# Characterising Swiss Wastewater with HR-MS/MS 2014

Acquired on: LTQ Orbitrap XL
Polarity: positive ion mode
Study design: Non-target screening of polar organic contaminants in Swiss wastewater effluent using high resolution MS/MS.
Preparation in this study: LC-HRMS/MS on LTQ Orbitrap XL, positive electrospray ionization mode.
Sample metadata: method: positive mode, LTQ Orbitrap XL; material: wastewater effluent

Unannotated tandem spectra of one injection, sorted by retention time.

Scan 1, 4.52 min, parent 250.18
118.8935 / 52, 129.9091 / 14, 131.8793 / 14, 163.8595 / 8, 173.9792 / 6, 190.1088 / 8, 194.1131 / 4, 203.9192 / 21, 205.9803 / 8, 207.9497 / 5, 217.9426 / 7, 222.0745 / 12, 231.9933 / 100, 232.9376 / 8

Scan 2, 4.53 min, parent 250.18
54.9325 / 4, 60.9986 / 4, 119.0852 / 100, 190.0861 / 7, 191.9411 / 4, 193.0721 / 8, 194.0758 / 24, 204.1037 / 9, 222.1054 / 5, 232.0951 / 5, 250.1790 / 14

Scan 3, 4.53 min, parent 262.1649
118.9241 / 17, 123.9838 / 6, 143.9501 / 8, 174.8750 / 6, 189.9391 / 5, 200.0198 / 5, 202.0280 / 5, 204.0392 / 5, 217.9835 / 13, 220.0209 / 9, 222.0362 / 6, 227.9793 / 6, 231.9472 / 5, 236.0572 / 8, 245.9951 / 100, 246.9228 / 16, 249.0804 / 6

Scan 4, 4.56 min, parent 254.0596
91.8724 / 4, 107.9657 / 14, 145.9856 / 13, 146.8944 / 60, 147.9163 / 15, 155.8349 / 100, 159.9007 / 14, 172.0323 / 7, 187.8943 / 97, 190.0141 / 33, 193.9032 / 32, 194.9240 / 6, 196.9144 / 6, 197.9603 / 8, 208.0473 / 7, 210.1059 / 6, 210.9145 / 5, 217.9752 / 7, 218.8861 / 4, 222.0116 / 6, 225.9530 / 4, 235.8938 / 93, 236.9600 / 31

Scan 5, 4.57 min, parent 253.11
171.0276 / 5, 174.9452 / 5, 192.9941 / 8, 194.1163 / 5, 194.9674 / 7, 195.9814 / 24, 196.9898 / 9, 206.9755 / 20, 208.0397 / 8, 208.9236 / 9, 209.9414 / 55, 217.0084 / 13, 221.0340 / 12, 225.0580 / 10, 234.9032 / 100, 235.8716 / 37

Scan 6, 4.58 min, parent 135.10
69.0240 / 5, 78.9631 / 12, 92.9836 / 56, 106.8734 / 100

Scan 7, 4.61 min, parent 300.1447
199.9590 / 5, 210.9061 / 45, 212.1136 / 5, 226.9852 / 6, 238.0939 / 8, 240.0390 / 11, 253.9524 / 18, 255.0496 / 4, 256.0536 / 15, 264.0324 / 7, 264.9351 / 5, 267.9153 / 10, 271.9558 / 16, 281.9939 / 100, 282.8922 / 43, 285.0409 / 8

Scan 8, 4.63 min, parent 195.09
89.0377 / 9, 107.0392 / 4, 132.9754 / 6, 134.9003 / 14, 137.8797 / 26, 149.0043 / 25, 150.9074 / 10, 152.9888 / 14, 162.8844 / 6, 167.0380 / 14, 176.9286 / 100

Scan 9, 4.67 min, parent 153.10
92.8623 / 14, 124.8924 / 100, 134.8794 / 15, 135.8901 / 5

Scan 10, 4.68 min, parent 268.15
186.0249 / 4, 208.0676 / 6, 221.9800 / 16, 222.9926 / 7, 224.0010 / 6, 225.8982 / 4, 232.0590 / 8, 232.8441 / 6, 235.9090 / 12, 240.0619 / 10, 250.0055 / 100, 250.9175 / 66

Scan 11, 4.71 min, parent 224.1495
141.8718 / 5, 156.0264 / 4, 165.9692 / 14, 167.9152 / 5, 169.9500 / 17, 179.9136 / 24, 182.0042 / 7, 184.0666 / 15, 193.9262 / 12, 197.0321 / 10, 197.9670 / 13, 207.8858 / 100, 208.9004 / 37, 210.9402 / 34

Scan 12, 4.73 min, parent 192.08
91.8592 / 12, 119.8504 / 39, 121.9911 / 7, 145.8633 / 22, 148.8178 / 4, 149.8865 / 6, 155.9751 / 14, 163.9354 / 7, 174.0145 / 100, 174.9855 / 9

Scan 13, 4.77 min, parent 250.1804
128.9588 / 9, 130.9837 / 4, 160.9083 / 21, 177.9997 / 4, 189.9356 / 5, 203.9888 / 11, 207.9537 / 5, 221.9727 / 6, 231.9910 / 100

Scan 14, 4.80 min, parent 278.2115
116.9646 / 8, 118.9628 / 100, 157.9598 / 86, 209.9829 / 4, 231.9389 / 16, 234.1172 / 7, 235.9171 / 4, 246.0357 / 4, 250.0751 / 6, 259.9897 / 66, 261.0051 / 6

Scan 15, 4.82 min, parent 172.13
60.0345 / 4, 71.9921 / 5, 88.8986 / 13, 90.0319 / 8, 92.9141 / 17, 97.9548 / 12, 111.9552 / 13, 112.9599 / 4, 114.0568 / 9, 125.0183 / 7, 125.9522 / 48, 139.9190 / 68, 140.8840 / 16, 143.9345 / 14, 153.9113 / 100, 154.9748 / 83, 156.9829 / 5

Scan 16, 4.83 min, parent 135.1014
58.9597 / 8, 71.8891 / 7, 89.9598 / 12, 106.9626 / 100, 117.0388 / 12, 117.9307 / 14

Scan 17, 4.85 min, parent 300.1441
188.0030 / 5, 211.0414 / 5, 218.9201 / 12, 239.0929 / 7, 240.0232 / 7, 240.9686 / 5, 241.9694 / 5, 253.9364 / 14, 255.1317 / 6, 256.1336 / 11, 264.0947 / 6, 265.0664 / 10, 268.0287 / 4, 272.1389 / 8, 281.9904 / 100, 282.8477 / 36, 284.9816 / 6

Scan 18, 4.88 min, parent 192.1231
116.9460 / 11, 132.9774 / 31, 135.0079 / 4, 137.0089 / 7, 146.9724 / 26, 148.8778 / 8, 150.9473 / 25, 157.1493 / 5, 160.9053 / 68, 161.8140 / 5, 164.8874 / 42, 174.9174 / 100, 175.9687 / 46, 177.9088 / 8

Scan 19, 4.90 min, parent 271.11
182.9283 / 7, 192.9317 / 5, 207.0115 / 7, 211.0213 / 11, 220.9400 / 15, 224.9808 / 9, 226.9440 / 4, 234.9214 / 12, 238.9180 / 12, 242.9817 / 9, 252.9398 / 100, 253.9624 / 21, 255.9298 / 4

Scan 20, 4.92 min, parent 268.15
97.9527 / 15, 115.9464 / 79, 120.8973 / 17, 132.9018 / 11, 158.9021 / 44, 160.9527 / 8, 164.9620 / 5, 175.9280 / 16, 176.9544 / 9, 190.9417 / 100, 193.9805 / 14, 218.0258 / 45, 226.0170 / 25, 250.0226 / 24

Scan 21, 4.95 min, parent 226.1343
151.9560 / 5, 155.9888 / 4, 165.9494 / 11, 167.0514 / 8, 169.9726 / 26, 179.9511 / 13, 182.0085 / 5, 183.9279 / 30, 193.9308 / 14, 196.9451 / 8, 198.0348 / 12, 207.9718 / 100, 208.8798 / 17, 211.0154 / 52

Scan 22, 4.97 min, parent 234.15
83.8933 / 22, 174.9132 / 24, 175.9355 / 75, 187.9032 / 25, 188.9816 / 12, 189.9623 / 100, 205.0060 / 6, 205.9694 / 6, 215.9485 / 41, 216.9179 / 41

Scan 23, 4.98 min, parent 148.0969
66.9167 / 4, 73.0695 / 15, 94.0166 / 24, 103.9334 / 18, 104.9047 / 64, 105.8814 / 5, 107.0648 / 13, 107.9479 / 41, 114.0558 / 8, 120.1124 / 7, 120.9472 / 5, 121.9276 / 75, 131.9792 / 100, 132.8857 / 86

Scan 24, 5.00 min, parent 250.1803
97.8650 / 11, 119.8782 / 13, 152.0813 / 8, 164.9001 / 8, 175.9230 / 6, 180.0574 / 17, 190.0005 / 9, 203.9666 / 56, 205.0015 / 5, 206.0061 / 7, 207.0569 / 4, 208.0161 / 7, 214.0504 / 7, 218.0090 / 4, 219.9938 / 5, 221.9565 / 16, 231.9358 / 100, 232.9996 / 14

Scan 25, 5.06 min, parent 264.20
204.0445 / 5, 217.9798 / 15, 221.8925 / 7, 236.0213 / 7, 246.0134 / 100, 246.9000 / 26

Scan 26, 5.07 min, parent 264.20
74.1044 / 6, 81.0512 / 7, 82.9055 / 6, 104.9395 / 6, 133.0643 / 18, 144.1823 / 6, 149.9265 / 6, 162.0919 / 10, 165.0539 / 13, 176.1067 / 100, 191.0844 / 9, 194.8088 / 6, 205.1151 / 7, 244.2264 / 7, 246.1121 / 14

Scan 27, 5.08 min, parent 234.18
83.8939 / 11, 173.9860 / 7, 174.9383 / 10, 175.9734 / 28, 178.0116 / 5, 187.9563 / 23, 188.9486 / 10, 189.9473 / 47, 191.9200 / 6, 205.0536 / 7, 206.0149 / 9, 215.9471 / 100, 216.9846 / 35

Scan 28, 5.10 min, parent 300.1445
194.9274 / 9, 200.0735 / 6, 211.0853 / 5, 213.9166 / 5, 218.1090 / 5, 226.8978 / 5, 228.0575 / 6, 240.0801 / 6, 241.9859 / 6, 253.9876 / 25, 254.9875 / 9, 256.1310 / 9, 257.9676 / 7, 263.9645 / 9, 264.9316 / 16, 267.8663 / 19, 272.0463 / 16, 282.0813 / 100, 282.9348 / 45, 285.1160 / 6

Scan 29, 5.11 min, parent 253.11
177.0155 / 5, 192.9259 / 8, 194.9529 / 21, 196.8484 / 7, 206.9668 / 17, 210.9378 / 5, 217.0920 / 7, 225.0078 / 5, 234.9676 / 100, 235.9201 / 9

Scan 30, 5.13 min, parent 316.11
168.0311 / 5, 187.0246 / 7, 216.0633 / 9, 226.9646 / 9, 236.1551 / 9, 241.9399 / 8, 243.9911 / 6, 253.9615 / 6, 256.0455 / 12, 257.0149 / 18, 269.9998 / 20, 271.0800 / 6, 272.0245 / 23, 273.0470 / 4, 274.0919 / 5, 279.9986 / 7, 281.0650 / 12, 282.9541 / 10, 284.0683 / 9, 285.9679 / 36, 287.9773 / 13, 297.9380 / 100, 299.0063 / 21, 300.9720 / 92
